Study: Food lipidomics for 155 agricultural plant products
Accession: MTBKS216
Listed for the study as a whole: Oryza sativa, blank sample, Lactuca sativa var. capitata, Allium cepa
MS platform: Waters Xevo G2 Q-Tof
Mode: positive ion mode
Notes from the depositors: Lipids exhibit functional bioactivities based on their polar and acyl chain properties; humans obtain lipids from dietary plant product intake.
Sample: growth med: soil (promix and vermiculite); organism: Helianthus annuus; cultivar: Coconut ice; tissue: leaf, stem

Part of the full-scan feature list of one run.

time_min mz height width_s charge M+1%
3.71 568.426 2.0e4 7 - -
3.71 701.495 6.2e3 11 - -
3.71 741.524 5.2e3 17 - -
3.75 1537.058 2.3e3 13 - -
3.78 792.561 2.2e6 8 1 48
3.78 613.482 2.8e5 8 - -
3.78 1568.096 1.5e5 13 - -
3.78 775.535 3.0e4 9 1 45
3.78 833.589 1.8e4 8 1 50
3.78 595.471 1.7e4 13 - -
3.78 757.524 1.2e4 6 - -
3.78 1539.076 8.9e3 6 - -
3.78 1558.089 2.4e3 13 - -
3.82 780.553 5.3e5 11 1 48
3.82 739.512 5.7e4 8 - -
3.82 764.544 3.7e4 6 1 48
3.82 747.517 2.1e4 6 1 38
3.82 702.507 1.8e4 13 1 42
3.82 1465.033 1.1e4 8 1 85
3.82 742.538 1.1e4 13 1 50
3.82 1518.062 5.9e3 6 - -
3.82 1476.014 3.6e3 8 - -
3.82 599.510 1.8e3 17 - -
3.82 785.562 1.7e3 6 - -
3.85 932.631 3.4e5 11 1 54
3.85 549.488 2.7e4 6 1 37
3.85 728.522 1.8e4 8 1 22
3.85 721.502 1.5e4 6 - -
3.85 730.536 1.0e4 8 1 32
3.85 1491.048 8.0e3 15 - -
3.85 753.552 6.8e3 13 - -
3.85 1493.050 4.3e3 6 1 37
3.85 711.496 4.2e3 6 1 37
3.85 1460.027 2.2e3 8 - -
3.85 600.506 2.1e3 6 1 32
3.85 718.554 1.7e3 17 - -
3.89 958.646 2.8e4 9 - -
3.89 429.372 2.0e4 11 1 30
3.89 768.562 2.0e4 11 - -
3.89 554.516 1.4e4 7 - -
